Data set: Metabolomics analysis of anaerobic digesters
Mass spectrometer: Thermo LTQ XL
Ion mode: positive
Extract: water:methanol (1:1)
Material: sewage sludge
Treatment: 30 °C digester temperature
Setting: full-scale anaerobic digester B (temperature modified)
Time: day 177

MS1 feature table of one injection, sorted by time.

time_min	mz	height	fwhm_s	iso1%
14.39	98.965	9.8e3	4	-
14.40	183.061	1.1e5	16	8
14.40	191.022	1.0e4	12	-
14.40	310.092	8.7e3	9	-
14.42	164.106	8.0e4	10	-
14.42	322.990	1.9e4	15	-
14.42	300.024	1.7e4	13	-
14.42	124.024	1.5e4	14	-
14.43	326.068	1.5e4	23	-
14.43	567.328	1.3e4	26	-
14.43	83.060	8.8e3	6	-
14.43	122.964	8.7e3	10	-
14.45	98.975	4.0e4	4	-
14.45	201.072	2.4e4	19	-
14.45	200.018	2.3e4	9	-
14.45	151.096	1.6e4	60	-
14.45	256.939	1.1e4	28	-
14.45	140.004	8.5e3	4	-
14.46	165.115	1.8e4	76	-
14.46	208.557	1.7e4	5	-
14.46	338.962	1.1e4	11	-
14.46	203.040	9.9e3	12	-
14.46	165.000	9.7e3	14	-
14.48	158.996	4.2e5	20	-
14.48	164.114	6.1e4	13	-
14.48	164.118	2.3e4	13	-
14.48	185.046	2.3e4	18	-
14.48	79.990	1.5e4	28	-
14.48	246.181	1.2e4	18	-
14.48	348.483	8.7e3	7	-
14.48	218.975	8.2e3	6	-
14.49	325.072	2.2e4	10	-
14.49	199.001	2.0e4	43	-
14.49	225.072	1.2e4	20	-
14.49	240.987	1.1e4	32	-
14.51	112.896	1.2e4	29	-
14.52	326.065	1.7e4	10	-
14.52	320.978	1.3e4	8	-
14.52	59.047	8.9e3	9	-
14.52	172.152	7.8e3	7	-
14.54	166.112	1.9e4	9	-
14.54	146.094	1.8e4	12	-
14.55	178.125	3.5e4	13	-
14.55	325.072	1.8e4	36	-
14.55	131.162	8.0e3	11	-
14.56	294.929	4.2e4	100	-
14.56	257.967	1.8e4	20	-
14.56	158.001	1.2e4	6	-
14.58	164.096	9.4e3	15	-
14.59	287.116	9.6e4	23	-
14.59	98.975	4.6e4	10	-
14.59	277.477	1.8e4	9	-
14.59	256.951	1.7e4	11	-
14.59	262.041	1.2e4	19	-
14.59	139.987	1.2e4	27	-
14.61	196.952	4.0e5	15	-
14.61	165.109	3.4e5	14	-
14.61	164.171	1.9e4	152	-
14.61	286.107	9.8e3	5	-
14.62	164.123	8.1e3	7	-
14.64	158.012	3.8e5	9	-
14.65	158.985	2.4e4	20	-
14.65	200.041	2.2e4	17	-
14.65	150.094	1.8e4	8	-
14.65	107.031	1.7e4	18	-
14.65	261.047	1.6e4	64	-
14.65	192.544	1.2e4	8	-
14.65	98.966	1.1e4	11	-
14.65	302.304	1.1e4	8	-
14.65	324.061	1.0e4	9	-
14.67	200.018	5.5e4	17	-
14.67	358.012	3.1e4	22	-
14.67	90.525	2.6e4	11	-
14.67	274.274	1.2e4	10	-
14.67	124.086	1.1e4	26	-
14.67	305.087	8.1e3	5	-
14.68	204.015	7.5e4	54	9
14.68	414.953	7.3e4	39	-
14.68	98.975	5.5e4	13	-
14.68	474.974	3.2e4	31	-
14.68	262.981	1.9e4	15	-
14.68	166.114	1.7e4	5	-
14.70	123.091	3.5e5	4	-
14.70	256.964	3.1e5	39	-
14.70	183.047	3.6e4	25	-
14.70	241.528	3.2e4	6	-
14.70	105.042	2.0e4	23	-
14.70	60.057	1.0e4	29	-
14.71	164.106	9.2e4	4	-
14.71	81.987	4.6e4	20	-
14.71	572.941	1.9e4	33	-
14.71	102.033	1.7e4	44	-
14.71	60.043	1.6e4	21	-
14.71	109.075	1.2e4	7	-
14.71	86.517	1.2e4	12	-
14.71	61.047	1.2e4	27	-
14.71	414.932	9.0e3	6	-
14.71	299.987	8.9e3	9	-
14.73	164.116	3.7e4	19	-
14.73	301.983	1.6e4	24	-
